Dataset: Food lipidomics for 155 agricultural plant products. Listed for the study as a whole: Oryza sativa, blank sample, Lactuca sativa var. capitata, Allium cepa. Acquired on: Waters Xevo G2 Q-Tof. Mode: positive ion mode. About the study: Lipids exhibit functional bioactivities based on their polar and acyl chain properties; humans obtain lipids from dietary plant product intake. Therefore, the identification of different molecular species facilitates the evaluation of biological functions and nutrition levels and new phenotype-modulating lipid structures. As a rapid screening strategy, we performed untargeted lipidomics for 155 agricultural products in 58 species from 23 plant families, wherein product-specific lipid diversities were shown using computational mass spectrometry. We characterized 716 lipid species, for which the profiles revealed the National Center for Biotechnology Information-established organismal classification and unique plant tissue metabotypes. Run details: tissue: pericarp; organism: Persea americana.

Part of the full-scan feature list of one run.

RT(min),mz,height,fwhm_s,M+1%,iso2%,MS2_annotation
1.85,329.268,4.1e4,6,20,-,
1.85,504.324,2.7e4,7,36,-,
1.85,251.237,2.5e4,6,-,-,
1.85,233.227,2.1e4,6,20,-,
1.85,293.247,1.1e4,6,-,-,
1.85,137.133,4.4e3,6,-,-,
1.85,135.117,2.8e3,8,-,-,
1.89,269.247,1.6e4,6,-,-,
1.89,295.262,1.1e4,8,-,-,
1.89,273.221,5.7e3,6,-,-,
1.92,522.353,9.0e3,4,21,-,
1.94,454.291,6.8e3,3,16,-,
1.94,316.283,5.4e3,3,-,-,
1.95,319.262,3.7e3,3,-,-,
1.96,271.262,9.5e3,6,16,-,
1.99,275.237,8.4e3,3,22,-,
1.99,375.252,4.7e3,3,-,-,
1.99,370.294,3.8e3,3,27,-,
2.00,335.256,3.3e3,2,-,-,
2.06,359.255,1.1e4,5,27,-,
2.06,610.274,3.6e3,9,-,-,
2.06,320.266,3.3e3,6,-,-,
2.08,370.293,7.8e3,8,-,-,
2.08,352.284,4.4e3,5,-,-,
2.11,277.252,7.9e4,6,-,-,
2.11,388.304,4.9e4,5,-,-,
2.11,311.257,4.6e4,7,19,-,
2.11,337.273,2.7e4,11,24,-,
2.11,355.282,1.5e4,7,27,-,
2.11,378.267,3.9e3,10,-,-,
2.15,353.267,8.0e4,8,23,-,
2.15,371.278,3.8e4,6,-,-,
2.15,275.237,3.5e4,9,-,-,
2.15,393.258,1.4e4,8,-,-,
2.15,609.271,1.2e4,11,-,-,
2.15,293.246,1.2e4,8,-,-,
2.15,375.249,1.1e4,10,-,-,
2.15,259.240,3.4e3,13,-,-,
2.18,297.278,1.7e4,12,-,-,
2.18,315.286,8.1e3,8,-,-,
2.18,259.242,5.8e3,15,-,-,
2.22,313.274,2.8e4,12,-,-,
2.22,368.279,4.2e3,8,-,-,
2.24,321.278,2.5e5,5,22,-,
2.27,301.252,8.6e5,7,21,-,
2.27,379.283,4.7e5,7,25,4,
2.27,361.272,2.4e5,7,27,-,
2.27,319.262,1.4e5,7,23,-,
2.27,401.265,8.4e4,7,25,-,C23H38NaO4+
2.27,219.211,3.7e4,6,-,-,
2.27,283.242,2.7e4,7,23,-,
2.27,245.226,1.4e4,6,-,-,
2.27,165.128,1.0e4,7,-,-,
2.27,343.264,9.4e3,12,-,-,
2.27,410.324,9.0e3,7,30,-,
2.27,438.351,7.2e3,7,-,-,
2.27,183.139,4.9e3,14,-,-,
2.27,135.119,4.4e3,7,-,-,
2.27,121.102,3.7e3,7,-,-,
2.27,775.593,3.3e3,12,-,-,
2.31,396.310,8.2e4,8,25,5,
2.31,363.287,2.2e4,9,-,-,
2.31,417.240,7.0e3,11,35,-,
2.34,414.320,2.7e4,6,28,-,
2.34,377.266,1.7e4,10,23,-,
2.37,372.310,1.8e4,12,-,-,
2.41,339.288,1.1e5,10,24,-,
2.41,357.300,2.2e4,12,-,-,
2.48,303.268,2.2e6,8,22,-,C21H35O+
2.48,398.325,1.8e6,8,24,-,C23H44NO4+
2.48,321.278,4.9e5,8,23,-,
2.48,363.289,2.1e5,8,26,-,
2.48,285.257,1.8e5,12,23,-,C21H33+
2.48,403.281,1.7e5,8,25,-,C23H40NaO4+
2.48,277.252,1.7e5,6,21,-,
2.48,381.298,1.7e5,12,26,-,
2.48,355.284,5.8e4,6,27,-,
2.48,247.242,4.6e4,16,-,-,
2.48,295.263,3.2e4,6,21,-,
2.48,345.278,2.6e4,12,28,-,
2.48,121.102,2.3e4,8,-,-,
2.48,337.273,1.8e4,8,-,-,
2.48,265.253,1.8e4,10,-,-,
2.48,177.129,1.5e4,8,-,-,
2.48,784.575,1.2e4,10,-,-,
2.48,757.555,1.0e4,8,-,-,
2.48,412.340,9.5e3,8,39,-,
2.48,191.144,9.5e3,12,-,-,
2.48,401.337,8.8e3,12,-,-,
2.48,145.103,8.4e3,8,-,-,
2.48,147.118,4.9e3,8,-,-,
2.48,151.149,4.7e3,14,-,-,
2.48,135.118,4.3e3,8,-,-,
2.48,201.165,4.2e3,12,-,-,
2.48,159.118,4.2e3,12,-,-,
2.48,189.164,3.8e3,8,-,-,
2.48,197.119,3.4e3,8,-,-,
2.48,133.102,3.3e3,8,-,-,
2.48,163.147,3.2e3,8,-,-,
2.48,177.166,3.1e3,12,-,-,
2.48,149.134,3.1e3,12,-,-,
2.48,175.149,2.8e3,14,-,-,
2.51,365.303,1.6e5,8,27,4,
2.51,305.282,1.5e5,10,24,-,
2.51,405.296,2.7e4,10,-,-,
2.51,287.273,2.2e4,18,20,-,
2.51,299.294,2.1e4,8,-,-,
2.51,384.318,1.6e4,10,-,-,
2.51,261.258,1.4e4,8,25,-,
2.51,785.583,1.2e4,8,-,-,
2.51,787.602,8.0e3,6,-,-,
2.51,440.370,6.2e3,16,34,9,
2.51,759.566,5.5e3,18,-,-,
2.51,353.268,4.6e3,8,-,-,
2.54,438.320,5.6e4,10,-,-,
2.54,323.293,3.1e4,12,22,-,
2.61,416.335,1.4e4,7,12,-,
2.61,600.415,6.9e3,9,-,-,
2.68,279.267,1.8e5,6,-,-,
2.68,374.325,3.6e4,6,22,-,C21H44NO4+
2.68,379.281,2.8e4,6,21,-,
2.68,297.278,2.3e4,6,24,-,
2.68,607.287,6.9e3,6,-,-,
2.68,358.302,5.8e3,6,-,-,
2.72,341.303,2.0e5,6,25,-,
2.72,440.336,1.2e5,5,-,-,C25H46NO5+
2.72,442.350,5.6e4,5,-,-,
2.72,359.314,3.9e4,6,-,-,
2.72,407.313,3.8e4,6,25,-,
2.72,737.584,7.8e3,5,-,-,
2.72,287.273,5.3e3,8,24,-,
2.78,305.283,1.6e5,6,23,3,
2.78,400.340,7.4e4,6,28,4,
2.78,405.295,3.1e4,6,-,-,
2.78,383.313,1.9e4,6,-,-,
2.78,600.415,3.8e3,10,-,-,
2.81,367.319,3.8e4,7,25,-,
2.81,385.328,9.6e3,9,25,-,
2.81,482.347,2.9e3,7,48,-,
2.86,284.293,4.7e3,8,-,-,
2.86,321.278,4.3e3,8,21,-,
2.87,317.247,7.1e3,3,22,-,
2.87,366.300,4.2e3,2,-,-,
2.88,380.315,7.9e3,3,-,-,
2.88,335.259,4.3e3,3,34,-,
2.88,303.268,5.8e3,3,32,-,
2.88,465.356,2.9e3,4,36,-,
2.90,418.351,1.9e4,4,25,-,
2.90,341.304,1.6e4,6,25,5,
2.90,396.309,6.0e3,12,29,-,
2.90,228.196,4.9e3,5,8,-,
2.93,423.306,4.9e3,5,-,-,
2.93,458.345,4.3e3,9,27,8,
2.95,383.314,5.9e4,5,26,-,
2.95,401.325,2.1e4,4,23,-,
2.95,323.294,9.7e3,6,25,-,
2.98,305.283,5.5e4,5,21,-,
2.98,484.362,3.1e4,4,-,-,
2.98,405.296,1.4e4,6,22,-,
2.98,398.325,7.4e3,4,-,-,
3.00,289.288,6.7e3,6,-,-,
3.00,407.313,6.5e3,6,17,-,
3.00,385.328,3.2e3,7,-,-,
3.02,367.319,2.2e4,5,25,4,
3.06,666.491,8.0e3,11,41,16,
3.08,317.248,1.8e4,3,20,2,
3.08,335.259,1.5e4,4,19,-,
3.08,403.281,4.4e3,4,-,-,
3.08,451.342,3.2e3,4,-,-,
3.12,409.330,1.1e4,8,22,-,
3.12,321.277,8.8e3,5,27,-,
3.12,601.422,5.9e3,7,35,-,
3.13,600.412,3.2e3,7,-,-,
3.15,307.299,1.4e4,3,-,-,
3.15,402.357,4.7e3,3,28,-,
3.15,325.310,4.1e3,5,-,-,
3.15,407.311,3.3e3,5,32,-,
3.17,369.336,2.7e4,7,-,-,
3.19,391.283,9.5e4,7,30,4,
3.19,387.347,9.5e3,3,28,-,
3.19,421.367,7.5e3,5,-,-,
3.19,149.025,6.2e3,7,-,-,
3.19,279.160,4.9e3,10,-,-,
3.19,413.266,4.1e3,7,21,-,
3.19,798.585,3.4e3,4,75,-,
3.20,585.428,1.3e4,7,38,7,
3.20,567.422,4.0e3,4,-,-,
3.20,450.355,3.2e3,6,-,-,
3.22,321.279,8.9e3,7,-,-,
3.22,796.544,6.4e3,6,62,-,
3.23,429.371,4.4e3,7,-,-,
3.23,719.453,4.2e3,3,-,-,
3.24,371.316,5.8e3,4,21,-,
3.25,592.454,3.7e3,3,40,-,
3.26,808.554,3.7e3,4,-,-,
3.33,772.549,2.8e3,5,-,-,
3.34,580.455,7.2e3,4,39,9,
3.34,505.389,5.3e3,4,33,9,
3.34,567.420,3.7e3,7,-,-,
3.34,383.367,3.7e3,4,28,-,
3.34,538.383,3.1e3,4,-,-,
3.34,872.524,2.8e3,3,50,-,
3.37,592.455,5.7e3,4,35,-,
3.38,772.543,4.4e3,5,-,-,
3.41,338.342,6.1e4,4,25,-,
3.41,798.562,8.8e3,4,42,-,
3.41,675.679,5.3e3,4,-,-,
3.43,584.421,7.8e3,8,-,-,
3.47,594.472,8.8e4,6,24,8,C35H64NO6+
3.47,397.382,3.5e4,6,31,-,
3.47,393.336,1.4e4,6,30,-,
3.50,599.428,7.7e3,7,35,4,
3.52,419.315,5.2e4,13,27,4,
3.54,551.424,2.7e4,6,-,-,
3.54,568.426,2.4e4,6,49,-,
3.57,399.346,2.0e4,10,27,6,
3.57,618.510,1.0e4,7,46,13,
3.57,800.579,4.3e3,8,-,-,
3.60,954.612,3.0e5,8,-,-,
3.60,778.535,1.8e5,6,-,-,C44H76NO8P [M+H]+
3.60,781.549,4.1e3,6,-,-,
3.64,850.541,4.1e4,5,-,-,
3.64,834.535,2.3e4,7,-,-,
3.64,467.348,8.7e3,11,-,-,
3.64,445.369,4.4e3,9,-,-,
3.64,748.566,3.9e3,18,35,-,
3.64,608.460,3.2e3,7,-,-,
3.64,812.584,3.0e3,7,-,-,
3.69,930.613,1.9e4,4,-,-,
3.69,391.356,8.9e3,8,37,-,
3.69,876.561,5.3e3,6,-,-,
3.69,433.333,3.6e3,13,27,-,
3.72,754.536,3.3e4,6,51,21,
3.72,321.279,3.0e3,17,17,-,
3.74,762.527,1.6e4,6,44,-,PG 34:3; C40H73O10P [M+NH4]+
3.74,750.586,1.1e4,9,54,21,
3.76,568.427,8.2e3,6,-,-,
3.76,802.589,4.9e3,8,-,-,
3.79,780.551,5.9e5,5,48,14,C44H78NO8P [M+H]+
3.79,956.627,3.7e4,9,-,-,
3.79,742.535,7.2e3,9,55,-,
3.79,551.425,4.5e3,10,-,-,
3.79,712.493,3.9e3,10,-,-,
3.79,803.541,3.0e3,9,-,-,
3.82,429.372,1.4e5,7,34,-,
3.82,852.557,4.9e4,10,-,-,PI 34:2; C43H79O13P [M+NH4]+
3.82,451.358,1.2e4,11,-,-,
3.82,730.536,9.0e3,9,46,-,
3.85,792.559,7.6e5,6,48,15,
3.85,715.553,1.9e4,6,-,-,
3.85,614.486,9.4e3,6,-,-,
3.85,696.540,5.0e3,8,-,-,
3.88,739.508,2.8e4,10,-,-,
3.88,427.378,1.9e4,8,30,-,
3.88,405.373,1.8e4,8,-,-,
3.88,444.402,7.5e3,12,21,-,
3.88,798.521,6.8e3,11,-,-,
3.88,806.575,3.4e3,8,-,-,
3.88,760.512,3.0e3,8,-,-,
3.95,756.552,5.7e5,8,46,13,PC 34:3; C42H78NO8P [M+H]+
3.95,932.627,1.3e5,8,53,-,
3.95,768.561,2.6e4,6,48,-,
3.95,778.530,3.4e3,10,-,-,
3.98,958.643,9.0e4,6,57,18,
4.02,782.567,7.0e5,8,48,14,
4.02,854.575,1.0e4,6,-,-,
4.02,445.368,7.3e3,10,39,-,
4.02,963.598,6.6e3,6,-,-,
4.06,794.576,8.3e4,6,53,4,
4.06,732.552,7.5e4,6,-,-,
4.06,714.506,5.3e4,8,43,-,PE 34:3; C39H72NO8P [M+H]+
4.09,742.530,1.7e4,8,-,-,
4.09,650.534,1.0e4,8,-,-,
4.09,734.558,8.3e3,10,-,-,
4.12,766.558,1.0e5,8,44,12,PG 34:1; C40H77O10P [M+NH4]+
4.12,749.531,2.0e4,6,-,-,
4.12,577.519,1.6e4,12,47,-,
4.12,946.647,4.7e3,14,-,-,
4.15,758.567,9.1e5,7,46,12,C42H80NO8P [M+H]+
4.15,934.643,4.5e4,8,-,-,
4.15,690.505,1.0e4,6,-,-,
4.19,816.622,7.4e3,7,-,-,
4.22,965.609,4.0e3,9,-,-,
4.24,784.582,5.2e5,7,49,15,
4.24,770.575,1.9e4,7,51,-,
4.24,806.566,4.8e3,7,-,-,
4.24,746.564,4.5e3,5,-,-,
4.27,716.520,1.6e5,7,45,9,PE 34:2; C39H74NO8P [M+H]+
4.27,626.533,7.5e3,11,-,-,
4.27,747.588,2.8e3,9,-,-,
4.30,796.590,1.3e5,7,50,14,
4.30,960.659,1.9e4,11,56,-,
4.33,652.551,6.9e3,9,-,-,
4.33,802.548,5.5e3,8,-,-,
4.33,734.568,4.6e3,11,-,-,
4.33,617.511,3.5e3,7,-,-,
4.36,742.536,4.2e4,8,46,-,PE 36:3; C41H76NO8P [M+H]+
4.36,772.581,1.3e4,8,47,-,C43H82NO8P [M+H]+
4.40,630.507,6.9e4,8,-,-,C39H68NO5+
4.40,936.658,4.9e4,8,53,-,
4.40,812.611,4.2e3,12,47,-,
4.40,690.500,3.6e3,12,-,-,
4.44,760.582,4.2e5,8,47,12,PC 34:1; C42H82NO8P [M+H]+
4.47,430.378,8.7e4,7,45,-,
4.47,429.371,4.0e4,7,-,-,
4.47,962.675,1.9e4,11,58,-,
4.47,445.367,1.1e4,9,33,-,
4.47,488.432,7.5e3,7,-,-,
4.50,786.598,3.2e5,9,50,16,C44H85NO8P+
4.50,808.580,4.4e3,11,-,-,
4.50,967.626,3.3e3,13,-,-,
4.52,718.536,2.2e4,10,38,-,PE 34:1; C39H76NO8P [M+H]+
4.52,606.508,1.9e4,5,42,-,C37H68NO5+
4.52,654.567,9.2e3,8,40,-,
4.52,536.165,3.4e3,7,40,-,
4.55,907.519,1.1e5,6,75,43,
4.55,798.607,2.5e4,9,48,-,
4.55,906.514,3.2e3,9,-,-,
4.62,744.552,1.1e4,8,56,-,
4.64,814.630,5.0e3,7,34,-,
4.64,646.539,2.9e3,5,42,13,
4.67,632.525,8.9e4,6,42,11,DG 36:5; C39H66O5 [M+NH4]+
4.67,582.509,2.5e4,9,39,-,DG 32:2; C35H64O5 [M+NH4]+
4.67,674.565,4.7e3,5,35,-,
4.67,638.484,3.4e3,6,-,-,
4.68,594.506,3.0e3,6,-,-,
4.69,802.641,8.2e3,4,42,15,
4.74,540.536,5.4e3,3,-,-,
4.75,774.610,3.3e3,5,-,-,
4.77,537.534,2.0e4,5,42,8,
4.81,613.480,1.3e4,10,-,-,
4.81,629.455,2.8e3,11,-,-,
4.82,651.562,2.8e3,10,-,-,
4.84,798.587,9.8e3,7,52,-,
4.84,622.536,3.3e3,11,-,-,
4.86,800.622,2.2e4,6,45,14,
4.86,490.425,1.6e4,5,30,-,
4.86,805.579,6.0e3,4,55,-,
4.86,788.618,5.8e3,7,48,-,
4.86,473.398,4.9e3,5,29,-,
4.87,608.524,1.6e5,11,42,9,
4.87,614.485,5.1e3,12,-,-,
4.87,591.499,4.8e3,11,48,-,
4.90,649.548,7.2e3,7,-,-,
4.92,816.654,5.9e4,6,54,15,
4.94,634.540,2.2e5,6,44,10,
4.94,675.563,9.4e3,7,-,-,
4.94,676.581,8.6e3,6,36,-,
4.94,838.636,6.6e3,8,52,-,
4.94,617.513,5.1e3,6,-,-,
4.96,639.495,1.0e4,7,52,10,
4.96,648.555,4.5e3,9,-,-,
4.96,655.471,3.0e3,6,-,-,
4.98,321.277,6.5e3,14,-,-,
5.00,844.606,3.4e3,11,-,-,
5.03,674.533,5.5e3,4,-,-,
5.04,584.524,6.5e4,6,39,9,DG 32:1; C35H66O5 [M+NH4]+
5.04,589.480,8.8e3,6,35,-,
5.04,567.498,3.4e3,6,39,-,
5.05,624.519,8.8e3,5,-,-,
5.05,626.569,3.3e3,4,49,-,
5.06,429.374,3.9e3,11,-,-,
5.08,798.644,4.4e3,7,44,29,
5.11,339.289,3.1e3,14,-,-,
5.13,593.514,8.6e3,7,-,-,
5.13,624.553,7.1e3,8,47,-,
5.13,311.256,3.4e3,11,-,-,
5.17,610.539,4.6e5,8,41,10,DG 34:2; C37H68O5 [M+NH4]+
5.17,830.671,2.2e4,7,47,-,
5.17,615.496,1.9e4,9,40,9,C37H68NaO5+
5.17,680.479,1.6e4,7,47,-,C42H67NO4P+
5.17,663.454,1.6e4,7,-,-,C42H64O4P+
5.17,652.577,1.4e4,9,29,-,
5.17,313.273,6.2e3,8,-,-,
5.17,631.467,4.4e3,9,38,-,
5.17,337.273,3.3e3,10,-,-,
5.20,650.535,4.4e4,7,-,-,
5.20,575.503,5.5e3,11,50,-,
5.20,691.559,3.4e3,5,-,-,
5.25,636.555,4.6e5,9,42,11,DG 36:3; C39H70O5 [M+NH4]+
5.25,565.565,1.8e4,6,-,-,
5.25,641.513,1.7e4,6,39,-,
5.25,619.525,7.0e3,5,-,-,
5.25,620.545,4.1e3,9,-,-,
5.25,601.522,3.8e3,10,43,-,
5.25,664.585,2.9e3,10,31,-,
5.28,827.622,8.4e3,6,26,-,
5.28,679.597,4.0e3,9,-,-,
5.31,885.551,1.7e4,9,61,23,
5.34,893.541,2.6e5,7,74,41,
5.34,676.550,4.4e4,7,-,-,C41H74NO6+
5.34,892.533,1.7e4,9,-,-,
5.34,915.522,4.1e3,7,-,-,
5.37,552.430,4.5e3,11,42,-,
5.37,871.571,4.4e3,9,83,-,
5.37,798.625,2.8e3,8,-,-,
5.40,844.685,5.1e4,7,58,8,C48H93NO10 [M+H]+
5.42,586.539,3.2e4,6,39,7,DG 32:0; C35H68O5 [M+NH4]+
5.42,866.665,7.1e3,7,53,-,
5.46,626.537,2.1e4,5,45,-,
